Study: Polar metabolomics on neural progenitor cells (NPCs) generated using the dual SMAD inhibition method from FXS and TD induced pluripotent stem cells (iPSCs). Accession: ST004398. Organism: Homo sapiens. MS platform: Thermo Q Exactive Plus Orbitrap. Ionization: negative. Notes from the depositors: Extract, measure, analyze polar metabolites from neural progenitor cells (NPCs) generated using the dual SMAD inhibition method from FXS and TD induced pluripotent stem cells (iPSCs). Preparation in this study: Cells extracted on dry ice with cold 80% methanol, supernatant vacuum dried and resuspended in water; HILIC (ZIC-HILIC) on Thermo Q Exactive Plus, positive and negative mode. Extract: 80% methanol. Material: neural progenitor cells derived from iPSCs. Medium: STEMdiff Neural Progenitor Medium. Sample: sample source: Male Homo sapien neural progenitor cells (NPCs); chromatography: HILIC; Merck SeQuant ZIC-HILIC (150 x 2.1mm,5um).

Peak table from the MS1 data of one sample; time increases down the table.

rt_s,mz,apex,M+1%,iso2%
737,175.025,1.4e5,-,-
737,149.082,1.4e5,-,-
737,151.070,1.4e5,-,-
737,125.071,1.3e5,-,-
737,112.998,1.3e5,-,-
737,223.083,1.3e5,-,-
737,132.029,1.3e5,-,-
737,201.041,1.2e5,-,-
737,152.082,1.2e5,-,-
738,176.941,2.9e5,-,-
738,265.148,2.8e5,-,-
738,162.959,2.3e5,-,-
738,224.916,1.7e5,-,-
738,140.964,1.6e5,-,-
738,208.934,1.3e5,-,-
742,180.957,1.7e5,-,-
744,158.943,3.3e5,-,-
744,122.966,1.5e5,-,-
745,172.957,1.0e6,-,-
745,154.946,2.7e5,-,-
747,76.987,1.2e5,-,-
748,194.905,2.2e5,-,-
750,129.029,1.3e5,-,-
751,462.004,3.0e5,14,-
752,440.021,5.5e5,15,-
754,192.066,1.4e5,-,-
754,504.002,1.3e5,-,-
755,424.036,8.7e5,16,-
755,502.014,6.5e5,-,-
755,418.041,2.5e5,-,-
755,173.008,2.2e5,-,-
755,380.029,2.0e5,-,-
755,679.085,1.6e5,-,-
755,185.111,1.4e5,-,-
755,685.097,4.1e5,22,-
755,441.985,2.2e5,-,-
755,579.991,1.5e5,-,-
757,641.132,6.4e5,25,7
757,196.061,4.5e5,-,-
757,146.045,3.9e5,-,-
